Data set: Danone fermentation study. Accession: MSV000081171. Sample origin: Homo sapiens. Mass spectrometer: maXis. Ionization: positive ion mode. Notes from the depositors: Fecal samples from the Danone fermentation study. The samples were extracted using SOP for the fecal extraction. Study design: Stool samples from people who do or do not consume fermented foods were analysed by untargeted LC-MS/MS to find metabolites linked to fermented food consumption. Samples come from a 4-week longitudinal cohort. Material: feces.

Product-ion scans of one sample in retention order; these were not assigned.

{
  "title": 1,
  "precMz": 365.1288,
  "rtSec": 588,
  "ions": [[90.9761,86],[99.0863,6],[105.0345,6],[134.9790,6],[158.9293,5],[158.9655,54],[161.0158,5],[163.0007,5],[184.8909,6],[193.2308,5],[226.9497,100],[229.9637,6],[243.1053,6],[298.9668,5],[320.8681,5],[363.2420,7]]
}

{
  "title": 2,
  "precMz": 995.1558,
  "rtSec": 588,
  "ions": [[90.9768,3],[158.9652,4],[226.9500,14],[294.9424,3],[337.1024,15],[352.8959,3],[362.9249,6],[959.6461,23],[960.1447,25],[960.5292,4],[960.6653,100],[961.0894,10],[961.1673,89],[961.6674,52],[962.0842,5],[962.1646,29],[962.6684,9],[963.1910,4],[990.6810,7],[991.1707,5],[991.7614,4],[995.1628,6]]
}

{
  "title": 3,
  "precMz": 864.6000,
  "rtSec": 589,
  "ions": [[226.9139,8],[226.9499,31],[533.2597,27],[581.4266,7],[593.2741,16],[783.8806,7],[841.5844,36],[841.9171,51],[842.2582,29],[842.5828,15],[843.5918,7],[860.2535,9],[860.5789,31],[860.9312,28],[861.2526,45],[861.5834,22],[861.9234,11],[862.2778,10],[862.6004,10],[862.6475,14],[863.0881,9],[864.5973,100]]
}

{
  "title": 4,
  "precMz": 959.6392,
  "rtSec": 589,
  "ions": [[87.0444,3],[115.0769,1],[158.9661,1],[226.9523,4],[447.2850,2],[505.3403,3],[621.4194,2],[679.4686,2],[680.4644,3],[737.4915,2],[795.5415,2],[853.5873,2],[936.6481,5],[937.1465,7],[937.6592,4],[938.1354,1],[956.9653,2],[957.1666,7],[957.6602,8],[957.9294,1],[957.9916,2],[959.6412,100]]
}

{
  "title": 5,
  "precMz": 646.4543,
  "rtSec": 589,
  "ions": [[87.0448,30],[117.0902,19],[215.1432,37],[226.9539,25],[247.8241,29],[267.1794,43],[286.8578,19],[337.1032,100],[380.2439,29],[409.2690,25],[438.2905,36],[447.2905,41],[448.2959,38],[467.3318,21],[487.3260,21],[505.3347,39],[525.3519,20],[561.3635,19],[563.3815,33],[621.4180,37],[646.4497,36]]
}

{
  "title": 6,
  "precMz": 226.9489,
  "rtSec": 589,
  "ions": [[90.9277,2],[90.9767,100],[144.1033,3],[158.9638,37],[184.2053,2],[226.9477,4]]
}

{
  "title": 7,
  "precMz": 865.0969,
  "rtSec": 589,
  "ions": [[158.9632,14],[226.9505,34],[294.9398,10],[459.2166,22],[461.2344,13],[533.2548,32],[581.4240,10],[593.2754,55],[841.5042,10],[841.5801,62],[841.9186,56],[842.2548,50],[842.5867,24],[842.9316,13],[860.9075,22],[861.2694,48],[861.5795,16],[861.7435,9],[861.9204,27],[862.5972,10],[863.5881,22],[865.1033,100]]
}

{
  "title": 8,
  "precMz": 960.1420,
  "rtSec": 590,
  "ions": [[117.0921,3],[226.9513,3],[389.2492,1],[503.3127,1],[561.3636,1],[621.4186,1],[737.5128,2],[795.5629,2],[853.5898,2],[893.6145,1],[908.1252,1],[913.6294,2],[930.6070,2],[936.6426,8],[937.1422,6],[937.6444,4],[938.1550,2],[938.6441,1],[957.1566,6],[957.6606,7],[958.1887,12],[960.1428,100]]
}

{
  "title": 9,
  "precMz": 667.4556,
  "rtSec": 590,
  "ions": [[81.1113,4],[90.9737,8],[158.9667,20],[226.9520,43],[362.9265,29],[365.1342,9],[430.9121,11],[570.2528,5],[647.4098,5],[647.4557,5],[648.1083,93],[648.3781,6],[648.4442,79],[648.7740,43],[649.1154,25],[649.4470,7],[649.6822,4],[650.3953,4],[664.4713,5],[665.4538,8],[665.5695,19],[667.4531,100]]
}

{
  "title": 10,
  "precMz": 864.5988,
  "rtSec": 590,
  "ions": [[226.9503,36],[459.2082,10],[461.2364,11],[533.2544,19],[592.2813,8],[593.2689,19],[841.5801,26],[841.9142,34],[842.2547,25],[842.5864,27],[843.5793,13],[860.2353,10],[860.5842,24],[860.9275,33],[861.2526,29],[861.5463,9],[861.7338,8],[861.9373,18],[862.2663,14],[862.5869,14],[862.6497,11],[864.5994,100]]
}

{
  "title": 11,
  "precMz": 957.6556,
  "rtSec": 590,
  "ions": [[87.0433,31],[216.9244,17],[226.9529,42],[337.1026,13],[389.2585,15],[447.2881,26],[505.3388,23],[563.3784,16],[621.4197,25],[680.4829,14],[737.5023,23],[796.5495,16],[810.9764,16],[853.5765,16],[873.5662,14],[899.6052,16],[907.6337,15],[936.6401,100],[937.1400,97],[937.6323,71],[938.1509,20],[939.3242,13]]
}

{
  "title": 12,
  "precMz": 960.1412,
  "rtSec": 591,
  "ions": [[226.9494,4],[389.2500,2],[506.3393,1],[539.2423,1],[563.3846,1],[621.4158,2],[719.8602,1],[893.5243,1],[907.6201,2],[908.0981,1],[908.1279,1],[914.1615,1],[936.6435,5],[937.1317,3],[937.6326,3],[938.1355,1],[938.6159,1],[955.7498,1],[957.1543,6],[957.6579,6],[958.1745,9],[960.1399,100]]
}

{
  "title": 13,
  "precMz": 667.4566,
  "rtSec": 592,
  "ions": [[90.9759,6],[117.0893,4],[158.9606,3],[226.9497,25],[233.1744,3],[294.9479,3],[362.9267,17],[430.9166,12],[588.7418,3],[647.4216,3],[647.7454,5],[648.1078,44],[648.3513,3],[648.4444,50],[648.7759,24],[649.1152,9],[649.4310,3],[664.4397,5],[665.3832,3],[665.4778,4],[665.5713,6],[667.4548,100]]
}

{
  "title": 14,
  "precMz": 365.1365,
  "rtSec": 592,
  "ions": [[80.9479,1],[85.9150,1],[90.9762,13],[92.9829,1],[158.9636,11],[159.9544,1],[163.0031,1],[184.8884,1],[194.9981,1],[200.9745,1],[226.9524,8],[230.7623,1],[243.1030,1],[297.1547,1],[317.1569,1],[352.2290,1],[363.2418,3],[365.1349,100]]
}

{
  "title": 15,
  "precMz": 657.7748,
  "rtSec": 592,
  "ions": [[90.9762,13],[117.0908,11],[157.1228,9],[158.9610,8],[185.9846,9],[226.9495,20],[309.7171,9],[313.1957,11],[320.9496,8],[352.8997,13],[419.9713,7],[447.3005,8],[525.8484,8],[544.4527,8],[563.3999,9],[637.9366,8],[642.4350,15],[645.6748,8],[654.0600,9],[654.4299,7],[655.4322,14],[657.7727,100]]
}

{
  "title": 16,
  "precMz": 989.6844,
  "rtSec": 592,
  "ions": [[158.9644,8],[216.9217,7],[226.9480,9],[252.8708,4],[362.9299,5],[498.9029,4],[583.8675,4],[621.4143,4],[651.8659,4],[920.0175,4],[937.1457,5],[959.6466,19],[960.1404,29],[960.3546,4],[960.6550,40],[961.1717,21],[961.6537,14],[962.1688,4],[966.6521,6],[986.7062,4],[987.6294,4],[989.6850,100]]
}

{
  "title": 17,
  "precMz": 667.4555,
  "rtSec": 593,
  "ions": [[158.9643,4],[175.1358,2],[215.1488,1],[226.9512,10],[244.1711,2],[252.1729,1],[362.9287,7],[430.9138,3],[503.3154,2],[635.7749,2],[647.4251,2],[647.7698,3],[648.1126,15],[648.4457,12],[648.7751,7],[649.1109,5],[664.6082,2],[665.4620,3],[665.5778,3],[665.7957,1],[667.4567,100]]
}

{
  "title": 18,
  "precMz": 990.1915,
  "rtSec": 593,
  "ions": [[200.8540,3],[216.9253,5],[226.9491,16],[362.9211,3],[380.8067,3],[430.9157,4],[499.3746,3],[936.6332,8],[959.6321,22],[960.0349,5],[960.1438,13],[960.5933,7],[960.6645,34],[961.1642,28],[961.6636,13],[986.7115,7],[987.2266,3],[987.7056,8],[988.1979,3],[988.5237,3],[988.6776,47],[990.1907,100]]
}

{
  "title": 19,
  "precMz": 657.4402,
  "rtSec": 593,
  "ions": [[87.0418,6],[184.8837,9],[218.9200,8],[226.9527,15],[265.9611,8],[305.8735,10],[315.1916,6],[380.2514,8],[380.3204,6],[389.2512,10],[420.8892,7],[466.3089,5],[486.4576,5],[496.1865,8],[637.4231,6],[642.9498,7],[654.0923,6],[654.4760,6],[655.3259,6],[655.4390,15],[655.5554,6],[657.4412,100]]
}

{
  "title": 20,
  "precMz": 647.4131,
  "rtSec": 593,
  "ions": [[158.9642,8],[243.9436,12],[247.8303,10],[267.1695,7],[337.1045,100],[338.1038,12],[351.2173,9],[389.2495,8],[408.2578,8],[467.3103,11],[563.3774,10],[644.0957,10],[645.5119,10]]
}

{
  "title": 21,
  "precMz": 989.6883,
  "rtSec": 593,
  "ions": [[158.9624,3],[226.9516,9],[337.0942,2],[362.9092,2],[447.9001,3],[679.4574,2],[686.4470,2],[692.6073,2],[902.5954,2],[937.1505,2],[957.7567,2],[959.6443,13],[960.1528,6],[960.6578,10],[961.1597,15],[961.6766,3],[986.8077,2],[987.0295,2],[987.2128,10],[987.6537,3],[987.7306,4],[989.6855,100]]
}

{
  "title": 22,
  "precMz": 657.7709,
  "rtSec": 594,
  "ions": [[81.0306,13],[99.0799,11],[117.0902,12],[187.1294,7],[216.9225,15],[226.9519,18],[244.1728,7],[247.1587,15],[250.8890,9],[252.8735,11],[380.2603,8],[408.7606,13],[409.2648,16],[487.3541,7],[603.6235,7],[621.4470,13],[637.1711,7],[641.9362,9],[653.7668,7],[654.4244,11],[655.8299,8],[657.7708,100]]
}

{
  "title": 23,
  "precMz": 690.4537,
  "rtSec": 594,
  "ions": [[158.9642,28],[226.9496,61],[234.1374,14],[345.1828,17],[420.8823,16],[447.2942,20],[474.3009,17],[556.7551,17],[561.3802,21],[648.4316,36],[666.7982,14],[667.1064,31],[667.4613,100],[667.7841,65],[668.0702,15],[668.1279,77],[668.4597,31],[668.8018,38],[668.9302,15],[687.4361,25],[687.4835,19],[690.4584,15]]
}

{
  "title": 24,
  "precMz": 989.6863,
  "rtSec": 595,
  "ions": [[175.1306,1],[226.9505,7],[362.9248,2],[442.9262,1],[515.8943,2],[603.4437,2],[855.5953,2],[936.6433,1],[937.6245,3],[952.6489,1],[959.6371,3],[960.1409,4],[960.6650,12],[961.1684,4],[961.6736,3],[981.3897,1],[985.7706,1],[986.6761,2],[987.1015,3],[987.2028,4],[987.7079,6],[989.6850,100]]
}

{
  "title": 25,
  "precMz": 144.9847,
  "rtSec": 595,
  "ions": [[121.9658,100],[123.9655,3],[131.9611,10],[144.9822,28]]
}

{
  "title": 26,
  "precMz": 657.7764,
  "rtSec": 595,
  "ions": [[81.0308,7],[117.0901,5],[157.1023,4],[158.9684,5],[175.1369,5],[186.1239,5],[215.1505,4],[226.9482,8],[246.7492,5],[266.8418,5],[352.8949,6],[380.2552,4],[408.2572,4],[447.2846,4],[467.3116,7],[496.3382,5],[583.3936,4],[642.0989,6],[642.4434,7],[654.4271,4],[655.4179,7],[657.7738,100]]
}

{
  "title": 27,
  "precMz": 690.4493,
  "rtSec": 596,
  "ions": [[80.9465,5],[175.1288,4],[226.9499,7],[287.1437,4],[352.9043,5],[403.2405,4],[639.3688,4],[648.4486,5],[666.7867,22],[667.0457,4],[667.1198,17],[667.4595,71],[667.7895,100],[668.1230,51],[668.4664,22],[668.7878,9],[669.1329,7],[684.7549,4],[686.4587,4],[687.1397,5],[687.4529,6],[687.7909,4]]
}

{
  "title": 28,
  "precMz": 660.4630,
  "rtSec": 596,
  "ions": [[81.0306,7],[99.0794,9],[117.0898,6],[175.1326,6],[218.9129,6],[244.1661,10],[247.8306,8],[252.8710,6],[267.1837,6],[302.2153,8],[306.2089,6],[363.9126,6],[409.7677,6],[467.3120,11],[487.3290,7],[657.3839,7],[657.4426,80],[657.7728,100],[658.0026,6],[658.1104,77],[658.4406,30],[658.7787,9]]
}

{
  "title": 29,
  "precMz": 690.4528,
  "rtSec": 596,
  "ions": [[216.9174,3],[226.9485,5],[337.0924,4],[362.9306,3],[415.9429,3],[420.8828,3],[663.9540,3],[666.7753,8],[667.1159,14],[667.4557,83],[667.7099,8],[667.7915,100],[667.9539,4],[668.1298,50],[668.4544,18],[668.7938,13],[669.1365,5],[686.4663,4],[687.4478,11],[687.6031,4],[687.7445,4],[688.4392,3]]
}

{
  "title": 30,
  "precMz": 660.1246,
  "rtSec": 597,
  "ions": [[87.0437,6],[99.0840,5],[117.0903,13],[186.1253,10],[226.9532,14],[228.8191,6],[244.1676,6],[247.8301,11],[267.1790,9],[273.1944,7],[331.2075,6],[351.2215,6],[380.2426,10],[409.7670,9],[467.3098,7],[621.4224,8],[643.1068,5],[657.4426,64],[657.7769,100],[657.8992,5],[658.1126,67],[658.4448,21]]
}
